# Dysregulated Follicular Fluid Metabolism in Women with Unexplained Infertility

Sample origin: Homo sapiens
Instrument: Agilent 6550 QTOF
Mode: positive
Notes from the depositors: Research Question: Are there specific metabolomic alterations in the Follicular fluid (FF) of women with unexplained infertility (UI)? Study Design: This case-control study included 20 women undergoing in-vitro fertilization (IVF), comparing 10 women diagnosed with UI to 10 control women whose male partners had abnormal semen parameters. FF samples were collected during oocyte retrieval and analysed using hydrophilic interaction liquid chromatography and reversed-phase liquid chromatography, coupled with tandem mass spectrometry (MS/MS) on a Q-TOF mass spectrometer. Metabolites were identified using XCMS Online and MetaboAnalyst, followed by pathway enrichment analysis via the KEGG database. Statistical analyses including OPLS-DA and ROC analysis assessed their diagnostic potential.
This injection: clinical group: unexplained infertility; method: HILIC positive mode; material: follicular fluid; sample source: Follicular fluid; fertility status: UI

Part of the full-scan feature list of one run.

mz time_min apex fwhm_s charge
203.0505 8.55 1.5e4 40 -
291.1518 8.64 1.0e4 16 -
220.1154 8.78 8.6e4 29 1
242.0974 8.78 4.0e4 34 1
202.1049 8.78 9.6e3 34 1
164.9279 8.84 3.7e4 173 -
318.1269 8.99 2.6e5 19 1
198.0850 8.99 3.1e4 25 1
238.1161 8.99 2.6e4 25 -
274.1367 8.99 9.9e3 25 -
154.0956 9.04 2.6e4 19 1
300.1162 9.04 2.5e4 25 1
241.0288 9.11 5.2e4 16 1
263.0106 9.11 1.7e4 16 -
284.9922 9.11 1.3e4 16 -
306.9740 9.11 9.6e3 16 -
304.1589 9.17 2.5e4 16 1
113.1059 9.39 2.8e4 347 -
187.1053 9.39 1.1e4 28 -
188.0903 9.44 1.1e4 42 1
217.0869 10.08 1.3e4 195 -
137.0246 10.14 3.6e4 189 -
382.8619 10.14 1.7e4 144 -
262.9042 10.27 1.2e4 216 -
142.9463 10.34 9.6e3 178 -
131.0142 10.56 1.0e4 192 1
402.2087 10.56 9.2e3 20 -
135.0090 10.62 5.5e4 192 1
159.0457 10.69 2.1e5 192 1
177.0558 10.69 5.6e4 189 -
116.9986 10.74 1.8e4 192 -
149.0244 10.74 1.7e4 197 1
245.0902 10.74 9.3e3 61 -
161.0602 10.74 8.6e3 206 -
191.0712 10.82 2.0e4 209 1
173.0905 10.88 4.6e5 28 1
128.0689 10.88 1.2e4 31 -
263.1020 10.95 2.1e4 129 1
259.0901 11.01 5.8e4 19 1
127.0485 11.01 3.5e4 19 -
298.0500 11.01 2.1e4 16 -
320.0314 11.01 9.8e3 16 -
304.1726 11.01 8.9e3 19 -
130.0487 11.14 2.5e5 176 1
218.0829 11.14 9.5e3 77 1
204.0663 11.23 3.7e4 78 1
275.0984 11.28 3.7e4 89 -
250.9851 11.28 1.1e4 45 -
144.9801 11.36 1.1e4 101 -
252.1050 11.51 2.3e4 20 -
234.0944 11.51 1.6e4 20 -
274.0874 11.51 1.2e4 20 -
290.1569 11.57 2.6e4 25 1
391.1673 11.57 9.5e3 22 -
258.1431 11.92 5.4e5 24 1
280.1247 11.92 2.0e5 21 1
241.1163 11.92 2.5e4 24 -
255.0984 12.05 7.2e4 20 -
210.0739 12.05 2.4e4 20 -
172.1311 12.05 2.4e4 29 1
277.0822 12.05 9.1e3 20 -
160.0584 12.19 7.3e4 44 -
218.0999 12.19 7.3e4 31 1
172.0945 12.19 1.4e4 31 -
139.0486 12.25 7.8e4 32 1
121.0378 12.25 9.1e3 35 -
276.1413 12.31 1.1e5 19 1
130.0849 12.37 3.5e4 44 1
211.0674 12.37 1.5e4 22 -
202.1053 12.37 9.0e3 48 1
309.1271 12.51 1.0e6 21 1
147.0749 12.51 1.6e5 24 1
291.1164 12.51 1.3e5 21 1
189.0851 12.51 3.2e4 21 -
187.1055 12.51 2.9e4 52 -
331.1079 12.51 2.8e4 21 1
225.0849 12.51 2.0e4 21 -
146.0794 12.51 1.4e4 21 -
273.1054 12.56 5.2e4 21 1
206.1151 12.56 3.0e4 34 1
172.0584 12.56 1.9e4 29 -
190.0880 12.56 1.2e4 29 -
208.0584 12.56 1.1e4 25 -
282.1156 12.71 1.3e4 20 -
200.0534 12.71 1.0e4 33 -
275.1216 12.78 2.7e5 28 1
217.0802 12.78 9.5e4 28 1
170.0803 12.78 1.4e4 52 -
229.1161 12.78 1.3e4 33 1
284.0773 12.84 1.0e4 42 -
380.1641 12.98 4.5e5 25 1
402.1448 12.98 7.0e4 25 1
362.1532 12.98 6.4e4 25 1
260.1217 12.98 5.3e4 21 1
262.1259 12.98 3.6e4 25 1
344.1424 12.98 1.7e4 21 1
528.1598 12.98 1.2e4 33 1
326.1312 12.98 1.0e4 25 -
146.0428 13.19 4.6e4 25 1
204.0830 13.19 2.9e4 39 1
268.1009 13.19 1.0e4 20 -
295.1110 13.25 2.1e4 16 -
317.0932 13.25 1.1e4 16 1
176.0885 13.25 1.0e4 21 -
159.0456 13.39 1.1e5 60 -
275.0983 13.39 3.9e4 89 -
135.0090 13.39 3.3e4 57 1
177.0559 13.39 3.1e4 66 -
261.1415 13.39 2.2e4 29 -
137.0245 13.39 2.1e4 82 -
116.9986 13.39 1.1e4 60 -
235.0593 13.54 7.6e5 103 1
455.1145 13.54 2.0e4 42 1
283.1293 13.62 7.6e4 393 1
354.1661 13.62 3.4e4 393 1
309.1401 13.62 1.8e4 49 -
212.0927 13.68 1.6e5 250 1
366.1657 13.68 2.0e4 218 1
176.0720 13.68 1.6e4 250 -
248.1103 13.68 1.4e4 25 -
425.2033 13.68 1.2e4 364 -
266.1045 13.68 9.6e3 272 1
347.0918 13.76 4.7e5 21 1
369.0729 13.76 8.9e4 21 1
295.1285 13.76 3.3e4 66 1
391.0539 13.76 2.1e4 24 1
715.1569 13.76 9.9e3 16 -
279.0983 13.81 1.8e4 24 -
187.1057 13.89 2.5e5 24 1
170.0795 13.89 8.3e4 24 1
247.1260 13.89 2.0e4 29 -
189.0850 13.94 1.2e4 24 -
257.1106 13.94 9.6e3 32 -
118.0852 14.02 8.1e4 388 -
160.0577 14.02 3.0e4 48 -
347.1532 14.07 1.9e5 19 1
130.0849 14.16 1.6e5 27 1
346.1554 14.16 1.0e4 24 -
162.0740 14.22 4.8e4 21 1
144.0637 14.22 3.6e4 21 1
116.0693 14.22 1.8e4 37 -
292.1002 14.41 2.7e5 23 1
310.1109 14.41 1.9e5 23 1
274.0895 14.41 3.6e4 23 -
154.0481 14.41 1.0e4 146 -
226.0690 14.41 8.9e3 23 -
130.1572 14.49 1.2e4 349 -
276.1172 14.55 5.9e5 20 1
147.0748 14.55 1.7e5 20 -
219.0954 14.55 7.5e4 24 1
259.0908 14.55 1.2e4 24 1
249.1040 14.55 9.0e3 20 -
202.0690 14.55 8.7e3 24 -
298.0984 14.60 1.9e4 27 1
175.0696 14.60 9.0e3 23 -
423.2228 14.69 1.9e4 402 -
368.1811 14.69 1.6e4 410 -
397.2077 14.69 1.2e4 393 1
130.0487 14.74 4.1e5 32 1
111.0429 14.74 4.2e4 532 -
352.1863 14.74 2.4e4 405 -
409.2075 14.74 1.2e4 151 1
308.1608 14.74 9.1e3 381 -
494.2597 14.74 8.9e3 397 -
148.0590 14.81 4.6e5 32 1
102.0535 14.81 6.7e4 35 1
326.1711 14.81 1.7e4 275 1
322.1758 15.00 8.6e3 385 -
438.1682 15.08 2.4e4 25 1
205.0800 15.14 4.2e4 28 1
222.1101 15.22 3.4e4 37 1
130.0848 15.22 2.2e4 43 -
262.0871 15.66 9.0e3 23 -
311.1212 15.87 1.2e4 36 1
134.0431 16.11 1.5e4 36 1
297.1449 16.17 5.1e4 414 1
158.0615 16.47 2.2e4 367 -
608.2666 16.47 2.1e4 21 -
274.2714 16.47 1.8e4 41 1
175.0881 16.47 1.6e4 367 -
607.2599 16.47 1.2e4 25 -
816.6345 16.61 6.6e4 12 1
772.6086 16.61 6.1e4 12 1
860.6606 16.61 6.0e4 12 1
728.5825 16.61 5.8e4 12 1
904.6864 16.61 5.0e4 12 1
684.5563 16.61 4.9e4 12 1
593.4372 16.61 4.4e4 12 2
571.4241 16.61 4.1e4 12 2
615.4505 16.61 3.9e4 12 2
948.7117 16.61 3.9e4 12 1
549.4115 16.61 3.6e4 12 2
527.3984 16.61 3.4e4 12 2
637.4627 16.61 3.3e4 12 2
659.4762 16.61 2.7e4 12 2
505.3852 16.61 2.7e4 12 -
992.7376 16.61 2.6e4 12 -
681.4886 16.61 2.1e4 12 2
483.3724 16.61 1.8e4 12 -
703.5020 16.61 1.7e4 12 -
323.1731 16.61 1.3e4 42 -
461.3588 16.61 9.8e3 12 -
609.2762 16.67 1.7e5 42 1
441.2939 16.67 1.6e5 12 1
419.3119 16.67 8.3e4 15 1
413.2624 16.67 5.2e4 15 1
640.5305 16.67 4.2e4 12 1
596.5043 16.67 3.3e4 15 1
552.4783 16.67 2.6e4 15 -
338.3383 16.67 2.5e4 15 -
391.2803 16.67 2.4e4 15 -
116.1057 16.67 2.4e4 129 -
508.4525 16.67 1.7e4 15 -
269.1986 16.67 1.1e4 12 -
127.1464 16.67 1.1e4 12 -
493.3480 16.74 5.7e4 16 1
488.3905 16.74 3.5e4 16 -
327.2498 16.74 2.7e4 13 -
447.3427 16.74 2.0e4 13 -
469.3245 16.81 4.0e4 13 -
521.3766 16.81 1.9e4 17 -
516.4202 16.81 1.4e4 12 -
553.3855 16.81 1.1e4 12 -
275.0955 16.89 3.3e4 128 -
382.8621 16.89 1.6e4 45 -
537.5308 16.95 9.4e4 25 1
559.5122 16.95 4.7e4 29 1
663.4479 16.95 4.3e4 22 1
537.3897 16.95 2.7e4 16 1
262.0694 16.95 2.4e4 248 -
262.9043 16.95 1.1e4 85 -
778.5464 16.95 9.9e3 22 1
685.4289 16.95 9.4e3 17 1
652.6291 16.95 8.8e3 22 1
391.1969 16.95 8.5e3 414 -
333.1057 17.02 2.4e4 127 1
565.5618 17.08 7.8e4 25 1
587.5432 17.08 4.4e4 28 1
647.4532 17.08 1.3e4 21 1
281.1493 17.08 9.1e3 327 1
164.9280 17.16 3.7e4 58 -
320.1604 17.16 2.0e4 422 1
593.5924 17.16 1.5e4 59 1
615.5739 17.16 9.5e3 26 1
249.0744 17.22 1.1e5 262 1
405.2126 17.22 9.4e3 414 -
350.1708 17.29 3.6e4 419 1
257.1985 17.29 1.5e4 30 1
265.1185 17.29 1.3e4 422 -
334.1763 17.29 1.1e4 480 -
276.0899 17.29 1.1e4 82 -
421.2074 17.29 9.8e3 419 1
217.1681 17.35 3.2e5 28 1
279.1344 17.35 4.3e4 475 -
240.1234 17.35 1.3e4 417 1
250.9852 17.35 1.1e4 58 -
364.1865 17.35 1.0e4 502 1
252.1597 17.35 9.0e3 499 -
336.1556 17.44 2.4e4 414 -
896.7625 17.58 2.3e4 20 1
903.7319 17.58 1.0e4 20 1
114.0899 17.64 9.0e4 43 1
898.7775 17.64 4.2e4 16 1
275.1012 17.64 2.6e4 169 -
455.1146 17.64 2.4e4 31 1
872.7621 17.64 1.7e4 16 1
808.7313 17.64 1.5e4 22 1
796.7313 17.64 1.5e4 22 1
820.7315 17.64 1.4e4 25 1
794.7161 17.64 1.3e4 20 1
361.0911 17.64 1.1e4 22 -
834.7470 17.64 1.1e4 22 1
876.7942 17.72 4.2e4 21 1
850.7786 17.72 3.6e4 21 1
902.8088 17.72 3.3e4 21 1
900.7930 17.72 3.3e4 22 1
874.7781 17.72 2.6e4 22 1
848.7631 17.72 2.3e4 22 1
822.7471 17.72 2.2e4 22 1
824.7621 17.72 1.6e4 26 1
836.7625 17.72 1.3e4 25 1
810.7461 17.72 1.3e4 25 1
663.4487 17.77 3.8e4 157 1
338.3384 17.77 2.2e4 152 1
200.0924 17.92 9.7e3 78 -
135.0090 18.00 1.7e4 83 -
177.0559 18.06 2.1e4 88 1
159.0456 18.15 6.5e4 88 1
137.0246 18.15 1.3e4 83 -
191.0713 18.44 1.1e4 143 -
294.9490 21.95 1.1e5 23 -
250.9856 21.95 1.1e5 23 1
272.9669 21.95 6.5e4 23 -
265.0008 21.95 1.2e4 18 -
310.9225 22.02 2.7e4 23 -
241.1459 22.10 3.7e4 38 1
371.1593 22.42 1.5e4 28 1
357.1439 22.48 1.8e4 28 1
